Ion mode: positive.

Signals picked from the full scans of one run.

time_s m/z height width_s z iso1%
134 255.945 1.4e4 21 - -
134 485.357 6.8e3 2 1 31
134 236.070 6.6e3 18 - -
135 202.013 5.6e3 98 - -
136 391.230 3.3e4 2 3 66
136 586.341 6.6e3 2 2 57
136 142.976 2.6e4 25 - -
136 167.012 1.9e4 125 - -
136 229.152 8.6e3 2 - -
136 272.936 7.3e3 3 - -
137 475.749 7.4e3 3 2 48
137 297.495 5.2e3 2 3 45
137 500.924 9.7e3 2 3 81
137 454.739 7.4e3 2 2 51
137 340.684 7.1e3 3 2 41
137 579.277 5.4e3 2 - -
138 636.296 1.5e4 2 2 60
138 647.286 1.1e4 2 2 61
138 529.290 9.2e3 2 3 78
138 439.189 8.5e3 2 3 61
138 136.062 2.1e4 2 - -
138 239.149 1.1e4 3 - -
138 262.133 1.0e4 3 - -
138 424.249 8.2e3 2 3 68
138 320.080 8.0e3 2 - -
138 298.097 6.6e4 2 1 13
138 561.819 5.6e3 2 - -
138 477.257 1.9e4 2 3 74
139 139.018 1.0e4 126 - -
139 272.933 7.2e3 5 - -
139 346.223 1.2e4 2 - -
140 346.219 1.2e4 3 - -
140 434.569 8.0e3 2 3 68
140 485.359 4.7e4 2 1 24
140 243.184 2.9e4 2 2 29
140 229.155 9.1e3 2 - -
140 284.071 5.8e3 2 - -
140 205.097 5.8e4 2 1 11
140 170.060 4.6e4 2 1 10
140 159.092 3.0e4 2 - -
140 188.318 2.8e4 2 - -
140 117.057 2.5e4 2 - -
140 132.081 2.3e4 2 1 12
140 115.055 2.2e4 2 1 16
140 227.078 1.6e4 2 1 12
140 130.065 1.4e4 2 1 15
140 142.065 1.4e4 2 - -
140 243.044 8.3e3 2 - -
140 306.039 8.3e3 2 - -
140 160.076 6.4e3 2 - -
140 373.000 6.4e3 2 - -
140 586.297 5.5e3 3 2 43
140 447.132 5.2e3 2 - -
141 622.328 6.1e4 2 1 5
141 622.076 4.0e4 2 2 100
141 498.064 3.1e4 2 - -
141 497.863 2.5e4 2 1 7
141 498.265 2.3e4 2 - -
141 289.049 2.0e4 2 - -
141 622.828 2.0e4 2 - -
141 442.991 2.0e4 3 2 49
141 443.245 1.8e4 2 - -
141 631.813 1.2e4 2 - -
141 498.465 1.0e4 3 - -
141 505.453 9.3e3 2 - -
141 658.838 9.2e3 5 2 78
141 631.561 8.4e3 2 2 89
141 505.857 7.9e3 2 - -
141 829.094 7.3e3 2 3 138
141 452.480 6.5e3 2 2 52
141 452.731 6.1e3 2 - -
141 178.132 5.4e3 2 - -
141 590.317 2.9e4 3 3 68
141 442.996 2.0e4 3 2 48
141 416.250 1.5e4 2 2 47
141 261.143 1.2e4 1 - -
141 505.655 1.1e4 3 - -
142 590.062 1.2e4 2 - -
142 654.342 8.1e3 3 - -
142 472.450 7.6e3 2 - -
142 566.687 7.5e3 2 - -
142 472.254 6.1e3 2 - -
142 654.088 5.6e3 2 2 93
142 480.245 5.6e3 2 - -
142 422.147 5.1e3 2 - -
142 640.087 1.1e4 2 - -
142 708.356 1.1e4 2 2 46
142 566.894 1.0e4 2 - -
142 639.835 9.4e3 2 2 91
142 708.108 8.0e3 3 2 116
142 512.268 7.4e3 2 - -
142 567.089 7.0e3 3 - -
142 512.470 6.2e3 2 - -
142 512.070 5.8e3 2 - -
142 529.278 5.8e3 2 2 34
142 614.329 5.1e3 2 - -
142 460.754 5.1e3 3 - -
142 405.602 1.2e4 2 2 36
142 258.087 1.1e4 2 - -
142 378.640 1.1e4 2 2 51
142 367.655 9.7e3 2 2 39
142 543.316 8.0e3 2 1 32
142 566.887 7.1e3 3 - -
142 605.261 5.8e3 2 - -
143 577.263 8.9e3 2 1 31
143 475.253 2.4e4 2 2 52
143 475.505 2.2e4 2 - -
143 633.335 1.6e4 3 3 100
143 441.331 9.6e3 2 1 24
143 484.992 7.8e3 2 - -
143 484.741 7.6e3 2 2 65
143 221.169 7.0e3 2 - -
143 476.005 5.3e3 3 - -
143 272.936 7.1e3 4 - -
143 532.780 6.2e3 2 - -
143 532.532 5.5e3 2 2 67
143 281.110 5.3e3 3 - -
144 509.610 8.9e3 2 3 93
144 437.261 5.3e4 2 2 42
144 448.249 8.4e3 2 2 45
144 459.242 7.5e3 2 2 45
144 456.233 6.6e3 2 2 44
144 304.493 5.1e3 2 3 48
144 118.122 6.0e3 7 - -
144 565.043 5.6e3 2 - -
144 456.238 5.3e3 2 2 55
144 564.790 5.1e3 2 2 80
145 143.996 6.2e4 70 - -
145 590.305 1.3e4 3 - -
145 261.143 3.5e4 2 - -
145 590.052 1.0e4 2 2 80
145 561.291 7.5e3 3 2 55
145 442.557 6.5e3 2 3 77
146 547.622 4.2e4 2 1 13
146 548.291 1.7e4 2 - -
146 718.306 1.6e4 2 - -
146 378.632 1.5e4 2 2 33
146 420.456 8.2e3 2 2 37
146 326.169 6.9e3 2 2 41
146 560.270 6.6e3 3 3 88
146 305.158 7.4e4 2 1 10
146 283.175 2.3e4 3 - -
146 667.078 7.0e3 2 - -
146 533.865 6.7e3 2 - -
146 558.293 5.4e3 2 2 37
146 534.065 5.3e3 2 - -
146 533.662 5.1e3 2 - -
147 686.319 1.7e4 2 1 32
147 362.637 1.2e4 2 2 28
147 154.990 5.6e3 62 - -
147 504.937 1.4e4 2 3 67
147 571.299 6.0e3 3 - -
147 155.154 5.3e3 3 - -
147 272.933 7.5e3 7 - -
148 316.213 9.1e3 2 - -
148 622.315 7.6e3 3 2 67
148 560.597 1.1e4 2 - -
148 298.041 5.4e3 10 - -
149 547.952 5.9e4 2 3 85
149 420.953 9.4e3 2 - -
149 491.758 8.7e3 2 2 44
149 821.416 8.0e3 2 2 88
149 469.774 6.2e3 2 2 59
149 561.269 5.8e3 3 - -
149 279.092 7.5e3 30 - -
149 301.119 6.4e3 3 - -
149 384.773 1.3e4 2 2 44
149 424.897 9.0e3 2 3 72
150 505.266 1.8e4 3 3 87
150 174.021 1.1e4 2 - -
150 257.975 6.4e3 5 - -
150 571.630 6.3e3 3 3 78
150 268.660 1.8e4 2 - -
150 520.242 1.1e4 3 3 75
150 760.881 7.4e3 3 2 98
150 438.913 1.3e4 2 - -
150 167.548 5.1e3 180 - -
151 269.126 1.9e4 2 - -
151 188.071 7.0e3 2 - -
151 279.096 4.9e4 3 - -
151 362.889 3.5e4 3 - -
151 316.054 2.7e4 2 - -
151 88.953 2.4e4 2 - -
151 198.940 1.7e4 1 - -
151 188.919 1.3e4 1 - -
151 120.081 8.4e3 1 - -
151 100.112 8.3e3 2 - -
151 280.095 7.2e3 3 - -
151 585.374 1.1e4 2 1 25
151 126.989 5.1e3 51 - -
152 255.945 1.6e4 4 - -
152 523.233 1.1e4 1 3 83
152 765.367 1.1e4 2 2 81
152 392.675 1.0e4 1 2 43
152 392.931 7.8e3 2 - -
152 295.129 9.6e3 2 - -
152 176.554 5.1e3 107 - -
153 396.871 6.1e3 2 - -
153 130.159 9.1e3 3 - -
153 560.258 6.3e3 2 3 70
